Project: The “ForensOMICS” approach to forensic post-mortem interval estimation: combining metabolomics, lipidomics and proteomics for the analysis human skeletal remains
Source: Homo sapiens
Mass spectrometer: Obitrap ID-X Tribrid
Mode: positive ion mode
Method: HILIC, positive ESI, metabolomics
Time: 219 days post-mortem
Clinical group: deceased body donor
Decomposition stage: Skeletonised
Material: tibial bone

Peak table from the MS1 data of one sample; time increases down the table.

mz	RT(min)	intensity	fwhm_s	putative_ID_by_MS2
566.8866	8.97	1.3e6	5
498.8999	8.97	1.3e6	5
362.9255	8.97	1.3e6	6
634.8739	8.97	9.4e5	5
838.8349	8.97	8.4e5	5
158.9635	8.97	8.0e5	6
906.8223	8.97	6.7e5	4
974.8099	8.97	5.7e5	4
118.0857	8.97	3.9e5	5
281.9035	9.01	2.9e5	11
130.1585	9.09	2.9e5	7
118.0857	9.11	4.5e5	8
162.1119	9.15	8.0e5	5	C7H16NO3+
118.0857	9.30	4.8e5	12
130.1585	9.30	3.3e5	12
118.0858	9.37	5.2e5	3
130.1585	9.37	3.4e5	5
118.0858	9.44	3.5e5	5
226.9506	9.45	7.9e5	36
430.9126	9.45	2.5e5	24
126.0545	9.45	2.4e5	17
118.0858	9.51	3.2e5	4
143.0808	9.54	8.8e7	4	C6H11N2O2+
144.0841	9.54	5.5e6	4
165.0627	9.54	1.5e6	4
130.1585	9.54	3.8e5	6
187.0446	9.54	3.0e5	4
236.1482	9.55	6.7e6	4	C10H22NO5+
258.1301	9.55	9.3e5	3
205.1174	9.55	5.8e5	5	C8H17N2O4+
189.1226	9.56	5.3e5	4	C8H17N2O3+
126.0544	9.57	3.0e5	14
118.0857	9.63	3.9e5	3
130.1585	9.63	3.7e5	2
130.1585	9.72	3.2e5	3
230.0949	9.73	4.1e5	5
260.1595	9.77	3.2e5	4	C11H22N3O4+
130.1585	9.78	3.7e5	4
118.0857	9.78	3.4e5	10
285.1546	9.89	4.8e5	4	C12H21N4O4+
118.0857	9.90	3.7e5	7
130.1585	9.90	3.6e5	7
126.0544	10.04	3.9e5	10
126.0544	10.13	4.0e5	9
130.1585	10.16	3.8e5	15
181.0576	10.17	3.3e6	4
118.0857	10.17	4.5e5	10
159.0758	10.18	2.2e7	4	5-hydroxyectoine, C6H10N2O3 [M+H]+
203.0395	10.18	4.9e5	5
130.1585	10.18	3.3e5	3
118.0859	10.25	2.9e5	10
130.1585	10.34	3.1e5	8
130.1585	10.46	4.0e5	20
118.0857	10.46	3.6e5	8
126.0544	10.56	4.3e5	14
118.0857	10.60	3.0e5	4
130.1585	10.71	3.1e5	2
198.1230	10.72	7.6e5	5
118.0857	10.76	3.2e5	7
130.1585	10.83	3.8e5	24
118.0857	10.96	3.3e5	7
126.0545	11.03	5.3e5	26
125.9857	11.03	2.7e5	42
118.0857	11.03	3.6e5	9
126.0545	11.16	5.9e5	6
325.1118	11.18	2.6e5	9
365.1049	11.18	1.4e6	10
433.0917	11.18	2.9e5	8
427.0748	11.19	2.7e5	7
494.8104	11.20	3.7e5	2
396.0341	11.20	3.1e5	5
471.7944	11.20	2.7e5	2
303.8827	11.20	2.5e5	2
360.1492	11.21	4.3e5	4
707.2192	11.22	3.0e5	5
125.9858	11.27	2.7e5	5
130.1585	11.29	3.0e5	3
126.0545	11.34	5.6e5	9
130.1585	11.35	2.6e5	6
494.8102	11.39	2.4e5	7
130.1585	11.49	2.8e5	4
130.1585	11.53	3.0e5	8
118.0857	11.56	2.5e5	6
125.9858	11.67	2.8e5	18
118.0858	11.67	2.5e5	6
130.1586	11.71	2.7e5	5
125.9858	11.75	3.4e5	2
130.1585	11.77	3.4e5	4
118.0858	11.77	3.3e5	7
126.0545	11.81	5.9e5	30
130.1585	11.83	2.4e5	4
126.0546	11.96	6.1e5	3
126.0546	11.98	6.6e5	11
125.9859	11.99	3.7e5	6
130.1586	11.99	3.6e5	11
125.9858	12.16	3.8e5	6
130.1586	12.16	3.7e5	7
118.0858	12.24	2.4e5	2
118.0858	12.34	2.4e5	7
126.0545	12.35	6.6e5	9
